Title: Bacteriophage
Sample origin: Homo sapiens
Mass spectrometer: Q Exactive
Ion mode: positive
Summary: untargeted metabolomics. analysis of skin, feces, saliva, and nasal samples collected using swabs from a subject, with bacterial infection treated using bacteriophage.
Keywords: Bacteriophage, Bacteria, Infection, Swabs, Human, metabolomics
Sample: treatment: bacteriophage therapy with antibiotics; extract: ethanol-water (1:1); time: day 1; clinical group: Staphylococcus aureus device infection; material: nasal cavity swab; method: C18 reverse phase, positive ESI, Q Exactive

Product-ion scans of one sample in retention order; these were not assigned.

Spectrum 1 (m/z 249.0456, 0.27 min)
peaks = {129.0032: 53, 143.0189: 45, 147.0138: 100, 155.0189: 36, 159.0138: 28, 161.0295: 28, 173.0295: 36, 177.0243: 20, 189.0243: 55, 249.0456: 56}

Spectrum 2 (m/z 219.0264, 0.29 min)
peaks = {98.9754: 39, 116.9859: 35, 119.0189: 20, 129.0032: 44, 134.9964: 25, 143.0189: 22, 147.0138: 100, 159.0139: 26, 161.0295: 18, 177.0245: 24}

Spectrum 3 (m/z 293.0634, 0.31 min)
peaks = {98.9753: 10, 143.0190: 16, 160.1333: 100, 161.0299: 17, 173.0302: 16, 189.0068: 7, 191.0390: 15, 203.0382: 9, 261.0584: 11, 272.0649: 12}

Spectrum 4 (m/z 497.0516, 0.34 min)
peaks = {170.9965: 7, 196.9527: 12, 214.9636: 33, 226.9642: 7, 237.0283: 6, 244.9697: 12, 256.9692: 6, 274.9749: 8, 316.9873: 100, 334.9961: 78}

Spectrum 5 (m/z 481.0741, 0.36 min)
peaks = {155.0194: 6, 185.0284: 5, 198.9850: 17, 228.9869: 9, 240.9937: 9, 258.9970: 5, 282.9970: 6, 301.0083: 100, 319.0185: 47, 334.9953: 6}

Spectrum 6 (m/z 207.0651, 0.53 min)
peaks = {91.0544: 17, 123.0440: 57, 143.0495: 15, 147.0441: 32, 161.0597: 100, 165.0548: 15, 177.0544: 15, 179.0703: 35, 189.0543: 17, 207.0633: 61}

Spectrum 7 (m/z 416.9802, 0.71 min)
peaks = {168.9305: 8, 183.0993: 100, 279.2847: 6, 319.0139: 13, 391.7250: 7}

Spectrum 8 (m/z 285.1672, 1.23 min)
peaks = {56.9199: 3, 89.0598: 10, 133.0852: 3, 162.1498: 3, 174.8735: 4, 239.0596: 10, 240.1770: 4, 257.0701: 11, 267.1559: 11, 285.1663: 100}

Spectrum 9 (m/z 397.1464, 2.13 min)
peaks = {161.8075: 4, 234.0855: 11, 235.0945: 11, 279.9546: 5, 397.1432: 100}

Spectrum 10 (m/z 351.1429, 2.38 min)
peaks = {87.0442: 27, 167.0703: 19, 211.1115: 22, 239.1067: 90, 255.1015: 35, 283.0963: 100, 303.1226: 21, 315.1225: 84, 333.1326: 29, 351.1407: 58}

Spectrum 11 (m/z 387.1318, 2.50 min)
peaks = {123.0442: 3, 169.1745: 3, 176.8488: 2, 213.0435: 23, 231.0541: 100, 231.0772: 5, 249.0641: 42, 254.0700: 4, 337.7560: 2, 387.1328: 31}

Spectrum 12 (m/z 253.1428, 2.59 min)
peaks = {81.0702: 14, 109.0648: 13, 121.0646: 33, 147.1170: 13, 175.1121: 11, 193.1220: 12, 199.1117: 14, 217.1221: 51, 235.1320: 38, 253.1413: 100}

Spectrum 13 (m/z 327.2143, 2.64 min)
peaks = {89.0599: 2, 125.0574: 3, 137.0596: 2, 171.0653: 2, 175.0391: 2, 181.0495: 73, 235.0597: 4, 269.1352: 2, 309.0968: 2, 327.2138: 100}

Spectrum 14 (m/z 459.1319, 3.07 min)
peaks = {89.0600: 8, 119.0013: 8, 163.0277: 36, 179.0017: 6, 181.0383: 7, 197.0121: 41, 215.0228: 18, 232.0715: 10, 267.0541: 100, 285.0643: 31}

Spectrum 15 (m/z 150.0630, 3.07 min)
peaks = {95.0488: 1, 96.0522: 2, 105.0333: 21, 106.0366: 72, 150.0627: 100}

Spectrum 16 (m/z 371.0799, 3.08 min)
peaks = {150.9839: 6, 179.0014: 13, 197.0121: 100, 215.0228: 40, 238.9999: 9, 265.0157: 14, 267.0541: 40, 283.0263: 23, 285.0646: 11, 371.0800: 36}

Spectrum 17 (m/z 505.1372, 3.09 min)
peaks = {163.0276: 6, 179.0012: 9, 197.0121: 45, 215.0226: 15, 249.0431: 5, 267.0539: 83, 285.0652: 20, 295.0487: 100, 311.0810: 6, 313.0581: 19}

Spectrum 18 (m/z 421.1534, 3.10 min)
peaks = {183.0648: 6, 197.0125: 4, 211.0632: 7, 215.0221: 2, 229.0747: 100, 247.0853: 59, 252.0898: 3, 267.0530: 2, 299.1149: 3, 421.1517: 49}

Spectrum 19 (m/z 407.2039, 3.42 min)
peaks = {123.0413: 4, 167.0676: 4, 207.0981: 4, 233.1130: 6, 251.1254: 100, 265.1394: 5, 293.1365: 13, 309.1655: 3, 389.1874: 6, 407.1998: 84}

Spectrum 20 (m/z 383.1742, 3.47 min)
peaks = {56.9654: 3, 123.0417: 3, 185.0846: 3, 203.0953: 21, 211.0629: 3, 221.1060: 8, 229.0747: 45, 247.0854: 100, 265.0959: 9, 270.1022: 3}

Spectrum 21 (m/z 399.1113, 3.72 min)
peaks = {56.9654: 3, 105.0339: 3, 149.0600: 5, 179.0019: 16, 197.0121: 100, 215.0228: 40, 237.0428: 4, 295.0851: 22, 313.0959: 8, 399.1108: 47}

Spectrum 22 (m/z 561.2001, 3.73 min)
peaks = {89.0596: 3, 179.0013: 6, 197.0121: 44, 215.0226: 18, 237.0444: 4, 295.0853: 37, 313.0955: 11, 323.0801: 100, 341.0905: 11, 515.1897: 2}

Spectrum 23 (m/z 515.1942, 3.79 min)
peaks = {131.0017: 6, 179.0018: 16, 189.0434: 9, 191.0590: 18, 197.0121: 84, 215.0222: 32, 261.1101: 11, 295.0854: 100, 313.0964: 23, 399.1100: 14}

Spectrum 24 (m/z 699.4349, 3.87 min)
peaks = {81.0334: 5, 83.0495: 4, 229.0750: 15, 247.0847: 10, 269.1055: 4, 303.9308: 3, 333.1710: 6, 351.1825: 12, 369.1946: 100, 387.2052: 15}

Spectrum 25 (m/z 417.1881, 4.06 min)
peaks = {119.0847: 3, 149.0589: 8, 149.0955: 3, 167.0699: 11, 181.0484: 7, 191.0700: 3, 207.0977: 8, 233.0784: 39, 359.2175: 3, 417.1841: 100}

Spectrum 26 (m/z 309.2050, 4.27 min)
peaks = {95.0856: 16, 107.0857: 17, 109.0650: 14, 123.0805: 14, 137.0597: 15, 245.1897: 15, 249.1849: 24, 273.1842: 21, 291.1950: 54, 309.2029: 100}

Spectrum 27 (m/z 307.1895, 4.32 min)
peaks = {67.0546: 17, 105.0336: 28, 107.0854: 15, 137.0963: 21, 149.0597: 80, 163.0753: 42, 205.1227: 31, 289.1795: 58, 289.2155: 14, 307.1882: 100}

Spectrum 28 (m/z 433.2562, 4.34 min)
peaks = {93.0697: 36, 95.0854: 55, 99.0444: 33, 123.0417: 33, 160.0590: 30, 177.0898: 34, 191.1032: 40, 203.1987: 36, 217.0828: 100, 335.1830: 43}

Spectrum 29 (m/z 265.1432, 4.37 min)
peaks = {81.0699: 44, 93.0700: 31, 95.0855: 52, 101.0597: 32, 107.0855: 29, 135.0804: 100, 187.1118: 46, 205.1222: 37, 247.1324: 63, 265.1411: 71}

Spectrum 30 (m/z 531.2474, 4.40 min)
peaks = {201.0436: 28, 207.0542: 17, 219.0537: 100, 237.0644: 24, 275.1174: 7, 285.0989: 6, 303.1114: 73, 321.1220: 45, 429.1808: 12, 457.1730: 20}

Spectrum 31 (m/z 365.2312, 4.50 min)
peaks = {69.0334: 10, 81.0700: 14, 119.0851: 11, 123.0416: 12, 123.0804: 17, 127.1117: 11, 151.1112: 15, 235.0371: 12, 347.2191: 12, 365.2314: 100}

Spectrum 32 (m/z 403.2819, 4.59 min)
peaks = {70.9945: 1, 95.0856: 1, 101.8587: 2, 119.0855: 2, 345.1985: 3, 345.2403: 63, 403.2847: 100}

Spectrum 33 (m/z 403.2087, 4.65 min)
peaks = {93.0696: 5, 113.9636: 16, 131.9735: 7, 133.1010: 5, 137.1301: 5, 211.9310: 10, 285.0738: 6, 287.1609: 5, 347.4248: 6, 403.2028: 100}

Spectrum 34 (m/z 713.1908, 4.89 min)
peaks = {105.0336: 5, 149.0599: 25, 179.0022: 3, 197.0119: 28, 215.0230: 12, 267.0541: 18, 285.0638: 6, 371.0804: 14, 399.0752: 100, 417.0849: 10}

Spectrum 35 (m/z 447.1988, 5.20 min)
peaks = {81.0702: 5, 107.0857: 4, 305.1732: 4, 365.1475: 5, 383.1596: 7, 401.1674: 58, 419.1772: 100, 424.1836: 5, 437.1897: 11, 442.1959: 5}

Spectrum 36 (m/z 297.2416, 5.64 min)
peaks = {57.0704: 28, 67.0546: 30, 81.0700: 47, 95.0855: 45, 109.1012: 40, 123.1167: 24, 169.1223: 90, 183.1379: 15, 279.2318: 31, 297.2400: 100}

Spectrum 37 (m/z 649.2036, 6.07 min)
peaks = {105.0334: 31, 149.0596: 100, 262.2278: 5, 407.0909: 5, 470.0905: 7, 649.2043: 25}

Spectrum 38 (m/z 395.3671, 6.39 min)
peaks = {57.0703: 24, 69.0701: 27, 81.0700: 54, 95.0855: 41, 133.1012: 33, 135.1168: 22, 145.1012: 62, 147.1170: 39, 159.1169: 55, 395.3701: 100}

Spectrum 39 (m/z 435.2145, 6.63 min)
peaks = {57.0703: 5, 60.0357: 4, 95.0856: 12, 107.0854: 7, 109.1010: 9, 189.8064: 6, 435.2149: 100}

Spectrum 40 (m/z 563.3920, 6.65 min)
peaks = {124.0495: 15, 165.0885: 18, 207.1004: 18, 207.1355: 100, 221.1146: 4, 249.1466: 15, 251.1259: 17, 267.1565: 19, 337.2340: 4, 563.3917: 4}

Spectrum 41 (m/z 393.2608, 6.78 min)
peaks = {57.0701: 7, 69.0700: 6, 81.0697: 6, 95.0854: 5, 97.1009: 5, 109.1008: 5, 121.1005: 5, 157.1000: 9, 291.1910: 7, 393.2585: 100}

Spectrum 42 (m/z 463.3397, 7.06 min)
peaks = {52.9321: 5, 83.0858: 6, 95.0855: 11, 161.0962: 14, 189.0912: 10, 207.0993: 10, 463.3397: 100}

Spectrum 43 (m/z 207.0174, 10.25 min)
peaks = {115.9640: 100, 116.9718: 6, 133.9745: 42, 138.9800: 2, 142.9748: 1, 156.9906: 6, 165.1134: 1, 165.9909: 8, 184.0014: 16, 207.0174: 1}
